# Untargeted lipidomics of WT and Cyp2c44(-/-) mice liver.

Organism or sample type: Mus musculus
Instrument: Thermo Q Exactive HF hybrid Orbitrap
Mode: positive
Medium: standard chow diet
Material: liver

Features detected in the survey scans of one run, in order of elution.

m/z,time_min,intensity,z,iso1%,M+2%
1079.943,10.07,3.3e6,1,71,-
857.759,10.07,2.2e6,-,-,-
875.976,10.07,1.0e6,-,-,-
218.700,10.09,5.7e6,-,-,-
575.503,10.09,3.6e6,1,46,-
601.518,10.09,2.4e6,1,49,-
829.800,10.09,2.2e6,1,55,-
874.292,10.09,2.1e6,3,126,-
1053.932,10.10,5.2e6,1,62,23
218.950,10.10,3.7e6,-,-,-
212.189,10.10,3.7e6,-,-,-
212.195,10.10,2.8e6,-,-,-
212.440,10.10,2.2e6,-,-,-
875.632,10.10,1.7e6,-,-,-
876.262,10.10,1.7e6,-,-,-
212.446,10.10,1.6e6,-,-,-
549.486,10.10,1.1e6,1,35,-
714.619,10.12,9.0e6,1,61,-
912.876,10.12,4.0e6,1,71,-
369.351,10.12,2.2e6,-,-,-
860.846,10.13,7.8e6,1,59,-
940.830,10.13,6.2e6,1,66,-
1004.866,10.13,5.0e6,1,75,-
964.830,10.13,2.8e6,1,73,-
966.851,10.13,1.9e6,1,57,-
1067.942,10.13,1.7e6,-,-,-
231.700,10.13,1.5e6,-,-,-
231.951,10.13,1.1e6,-,-,-
225.700,10.15,5.2e6,-,-,-
225.707,10.15,3.4e6,-,-,-
225.951,10.15,3.3e6,-,-,-
225.958,10.15,2.2e6,-,-,-
232.203,10.15,1.1e6,-,-,-
603.534,10.17,4.8e6,1,44,-
903.926,10.17,3.0e6,-,-,-
219.196,10.19,8.8e6,2,19,-
219.203,10.19,6.2e6,-,-,-
219.447,10.19,5.5e6,-,-,-
219.454,10.19,3.7e6,-,-,-
859.771,10.19,1.2e6,-,-,-
881.815,10.19,1.1e6,-,-,-
577.518,10.21,8.7e6,1,40,-
212.693,10.21,4.0e6,2,19,-
212.699,10.21,3.1e6,-,-,-
776.754,10.21,1.6e6,-,-,-
1081.965,10.21,1.5e6,1,85,-
551.502,10.22,3.1e6,1,38,-
212.943,10.22,2.3e6,-,-,-
212.950,10.22,1.7e6,-,-,-
300.995,10.22,1.1e6,-,-,-
980.863,10.24,8.4e6,1,68,-
942.848,10.24,7.1e6,1,74,-
1499.368,10.24,5.6e6,1,105,59
1525.382,10.24,3.6e6,1,111,-
914.890,10.24,3.3e6,1,62,-
690.620,10.24,2.0e6,1,42,-
222.700,10.24,1.5e6,-,-,-
968.865,10.24,1.4e6,1,62,-
206.189,10.24,1.1e6,-,-,-
884.805,10.24,1.0e6,-,-,-
888.876,10.25,7.6e6,1,68,-
640.604,10.25,7.3e6,1,48,-
1263.169,10.25,7.1e6,1,89,-
860.808,10.25,5.2e6,1,60,-
834.794,10.25,4.9e6,1,48,-
1006.878,10.25,3.3e6,1,68,-
1515.390,10.25,2.3e6,-,-,-
910.825,10.25,2.1e6,1,72,-
886.822,10.25,1.9e6,-,-,-
270.230,10.25,1.8e6,-,-,-
936.842,10.25,1.7e6,-,-,-
1032.892,10.25,1.6e6,1,63,-
430.375,10.25,1.1e6,-,-,-
1553.415,10.27,9.9e6,1,119,65
692.635,10.27,4.3e6,1,61,-
934.862,10.27,3.8e6,-,-,-
1579.430,10.27,2.8e6,1,112,-
232.708,10.27,2.6e6,-,-,-
232.715,10.27,1.7e6,-,-,-
232.959,10.27,1.7e6,-,-,-
808.776,10.27,1.7e6,-,-,-
631.567,10.27,1.6e6,-,-,-
232.966,10.27,1.3e6,-,-,-
1527.398,10.28,8.0e6,1,118,64
226.204,10.28,6.1e6,-,-,-
226.211,10.28,4.2e6,-,-,-
226.455,10.28,3.7e6,-,-,-
226.462,10.28,2.6e6,-,-,-
605.549,10.30,2.8e6,1,51,-
879.903,10.30,1.9e6,-,-,-
219.700,10.32,4.2e6,-,-,-
219.707,10.32,2.9e6,-,-,-
219.951,10.32,2.5e6,-,-,-
912.839,10.32,2.1e6,1,69,-
579.534,10.32,2.1e6,-,-,-
219.958,10.32,1.8e6,-,-,-
804.784,10.32,1.6e6,-,-,-
982.879,10.33,8.1e6,1,73,-
541.461,10.33,6.9e6,1,38,9
523.450,10.33,4.0e6,1,37,-
1008.895,10.33,3.5e6,1,67,-
970.880,10.33,2.7e6,1,80,-
778.765,10.33,1.7e6,-,-,-
429.372,10.35,3.6e6,-,-,-
916.908,10.35,1.9e6,-,-,-
964.869,10.35,1.2e6,-,-,-
1082.945,10.35,1.1e6,1,66,-
888.840,10.37,5.3e6,1,62,-
938.854,10.37,1.5e6,1,76,-
1034.912,10.37,1.5e6,1,77,-
914.856,10.38,1.8e6,1,74,-
233.212,10.38,1.7e6,-,-,-
940.869,10.38,1.6e6,1,68,-
233.219,10.38,1.2e6,-,-,-
233.463,10.38,1.1e6,-,-,-
1345.247,10.38,1.1e6,-,-,-
675.679,10.40,7.0e6,1,44,-
810.793,10.40,4.4e6,1,69,-
1302.200,10.40,3.6e6,1,105,50
1583.461,10.40,2.5e6,1,121,69
694.652,10.40,1.7e6,1,49,-
259.242,10.40,1.5e6,-,-,-
1325.268,10.40,1.5e6,-,-,-
386.378,10.41,9.9e6,1,30,-
1019.953,10.41,5.5e6,1,68,28
1557.446,10.41,4.3e6,1,100,63
243.211,10.41,2.9e6,-,-,-
1300.261,10.41,2.6e6,1,102,-
663.455,10.41,2.1e6,1,52,-
257.226,10.41,1.9e6,-,-,-
226.708,10.41,1.7e6,-,-,-
813.687,10.41,1.4e6,-,-,-
287.273,10.41,1.3e6,-,-,-
233.226,10.41,1.3e6,-,-,-
203.179,10.41,1.3e6,-,-,-
215.179,10.41,1.1e6,-,-,-
219.211,10.41,1.1e6,-,-,-
226.715,10.41,1.1e6,-,-,-
226.959,10.41,1.0e6,-,-,-
642.619,10.42,6.7e6,1,51,-
1276.190,10.42,3.1e6,1,95,49
680.482,10.42,2.3e6,1,49,-
1531.430,10.42,1.9e6,1,113,-
972.896,10.44,4.8e6,1,72,-
419.315,10.44,2.7e6,1,28,-
942.886,10.44,1.7e6,1,51,-
1011.914,10.44,1.5e6,-,-,-
858.829,10.44,1.4e6,1,62,-
1335.257,10.44,1.2e6,-,-,-
338.342,10.44,1.0e6,-,-,-
447.346,10.46,9.3e6,-,-,-
383.367,10.46,7.0e6,1,27,-
1307.232,10.46,4.6e6,1,94,54
916.872,10.46,4.6e6,1,64,-
1012.927,10.46,4.3e6,1,65,-
1281.217,10.46,3.0e6,-,-,-
832.813,10.46,2.9e6,1,62,-
806.798,10.46,2.4e6,1,58,-
1127.061,10.46,1.8e6,1,85,-
682.651,10.46,1.7e6,-,-,-
391.284,10.46,1.1e6,-,-,-
890.857,10.47,8.4e6,1,65,-
894.850,10.47,3.5e6,1,60,24
846.829,10.49,1.0e6,-,-,-
838.825,10.50,6.8e6,1,62,-
909.870,10.52,5.6e6,1,35,-
1000.927,10.52,2.1e6,1,72,-
974.912,10.54,5.7e6,1,67,26
944.903,10.54,2.4e6,1,64,-
1350.283,10.54,1.4e6,-,-,-
354.285,10.54,1.3e6,-,-,-
433.331,10.54,1.2e6,-,-,-
918.888,10.56,6.3e6,1,67,-
1323.263,10.56,5.1e6,1,107,-
948.896,10.56,4.7e6,1,68,25
448.350,10.56,3.1e6,-,-,-
860.845,10.56,2.4e6,1,65,-
670.651,10.56,1.6e6,-,-,-
1040.960,10.56,1.1e6,1,72,-
1014.943,10.57,5.3e6,1,69,-
834.830,10.57,3.0e6,1,63,-
1090.953,10.57,1.2e6,1,74,-
892.872,10.59,7.0e6,1,65,19
896.772,10.59,2.2e6,-,-,-
1064.938,10.59,2.1e6,1,83,-
870.757,10.59,1.6e6,-,-,-
808.814,10.59,1.4e6,-,-,-
866.856,10.61,4.0e6,1,60,-
848.843,10.61,1.6e6,1,62,-
946.787,10.61,1.3e6,1,67,-
894.757,10.61,1.0e6,1,68,-
920.772,10.62,3.3e6,1,65,-
541.461,10.62,2.5e6,1,39,-
1002.943,10.62,1.4e6,1,63,-
897.775,10.64,1.4e6,-,-,-
946.918,10.66,2.5e6,1,64,-
888.876,10.66,1.2e6,1,73,-
1092.968,10.68,2.7e6,1,77,-
862.861,10.68,2.2e6,1,59,-
1042.975,10.68,1.4e6,1,87,-
1016.959,10.70,2.6e6,1,74,-
920.903,10.70,2.6e6,1,67,-
1049.927,10.71,2.8e6,1,80,-
990.944,10.71,2.2e6,1,77,-
793.687,10.71,1.3e6,1,66,-
1283.087,10.71,1.1e6,1,96,-
876.872,10.71,1.1e6,1,65,-
846.757,10.73,2.4e6,1,61,-
948.802,10.73,1.4e6,1,63,-
922.787,10.75,4.0e6,1,62,-
898.787,10.75,4.0e6,1,61,-
684.557,10.75,1.3e6,-,-,-
1080.968,10.75,1.2e6,1,81,-
740.524,10.75,1.1e6,1,60,-
806.571,10.77,8.6e6,-,-,-
872.772,10.77,7.7e6,1,63,-
782.571,10.77,7.4e6,1,50,-
784.585,10.77,3.5e6,-,-,-
1097.022,10.77,3.1e6,1,80,-
612.557,10.77,2.6e6,1,41,-
638.573,10.77,2.6e6,1,46,17
634.542,10.77,2.5e6,1,44,-
662.573,10.77,2.1e6,1,45,22
790.539,10.77,1.5e6,-,-,-
1123.037,10.77,1.2e6,1,93,-
610.542,10.78,4.2e6,1,45,-
636.557,10.78,3.2e6,1,45,-
1071.007,10.78,2.4e6,1,78,-
1044.991,10.78,1.4e6,1,64,-
890.892,10.78,1.3e6,1,70,-
764.524,10.80,4.6e6,1,51,-
1064.938,10.80,1.4e6,-,-,-
948.932,10.80,1.1e6,-,-,-
1094.983,10.82,4.9e6,1,83,32
1125.052,10.88,3.2e6,1,80,-
1099.036,10.89,3.5e6,1,85,-
787.606,10.89,2.8e6,-,-,-
1073.021,10.89,2.2e6,1,69,29
809.589,10.89,1.1e6,-,-,-
810.602,10.91,4.3e6,-,-,-
1399.311,10.91,1.5e6,1,111,55
832.587,10.91,1.2e6,-,-,-
768.556,10.92,2.9e6,1,48,-
1092.968,10.92,1.7e6,-,-,-
760.586,10.94,8.4e6,-,-,-
808.583,10.94,2.6e6,-,-,-
904.593,10.94,1.4e6,-,-,-
792.555,10.96,2.9e6,1,50,-
1127.067,10.98,2.7e6,1,79,34
1153.083,10.98,1.1e6,1,71,-
1101.051,11.02,1.8e6,1,82,29
734.571,11.02,1.2e6,-,-,-
834.602,11.03,3.4e6,1,55,-
786.602,11.05,5.7e6,-,-,-
807.575,11.05,4.6e6,-,-,-
761.590,11.05,3.7e6,-,-,-
811.606,11.05,2.3e6,-,-,-
785.590,11.05,1.5e6,-,-,-
788.614,11.05,1.5e6,-,-,-
461.362,11.05,1.2e6,-,-,-
1094.984,11.07,3.2e6,1,79,33
812.616,11.12,1.3e6,-,-,-
306.191,11.29,1.3e6,-,-,-
762.594,11.29,1.1e6,-,-,-
248.149,11.29,1.0e6,-,-,-
322.186,11.32,1.6e6,-,-,-
278.160,11.32,1.2e6,-,-,-
297.243,11.50,1.2e6,-,-,-
380.228,11.61,1.4e6,-,-,-
438.292,11.81,1.7e6,1,22,-
403.426,11.83,1.3e6,1,32,-
214.090,11.98,3.7e6,-,-,-
316.176,11.98,1.2e6,-,-,-
383.331,11.98,9.9e5,-,-,-
392.228,12.02,1.9e6,-,-,-
348.202,12.02,1.5e6,-,-,-
318.191,12.04,3.6e6,1,16,-
290.160,12.04,2.2e6,-,-,-
334.186,12.05,3.7e6,1,19,-
336.202,12.05,2.3e6,-,-,-
304.176,12.05,2.0e6,-,-,-
376.233,12.05,1.7e6,1,21,-
436.254,12.05,1.2e6,-,-,-
420.259,12.05,1.2e6,-,-,-
374.217,12.05,1.0e6,-,-,-
378.212,12.07,4.1e6,-,-,-
362.217,12.07,3.2e6,1,18,-
320.207,12.07,1.4e6,-,-,-
226.952,12.19,4.3e6,-,-,-
362.927,12.19,1.3e6,-,-,-
242.926,12.19,1.2e6,-,-,-
430.914,12.19,9.9e5,-,-,-
203.223,12.21,9.2e6,1,11,-
441.453,12.21,6.2e6,1,29,-
467.468,12.21,3.7e6,1,31,-
465.453,12.21,3.5e6,1,32,-
259.250,12.21,3.1e6,-,-,-
469.484,12.21,3.0e6,1,29,-
273.229,12.21,2.4e6,-,-,-
279.255,12.21,1.4e6,-,-,-
513.453,12.21,1.2e6,-,-,-
245.234,12.21,9.9e5,-,-,-
261.229,12.23,4.8e6,1,13,-
378.212,13.80,3.1e6,1,19,-
420.259,14.29,1.0e6,-,-,-
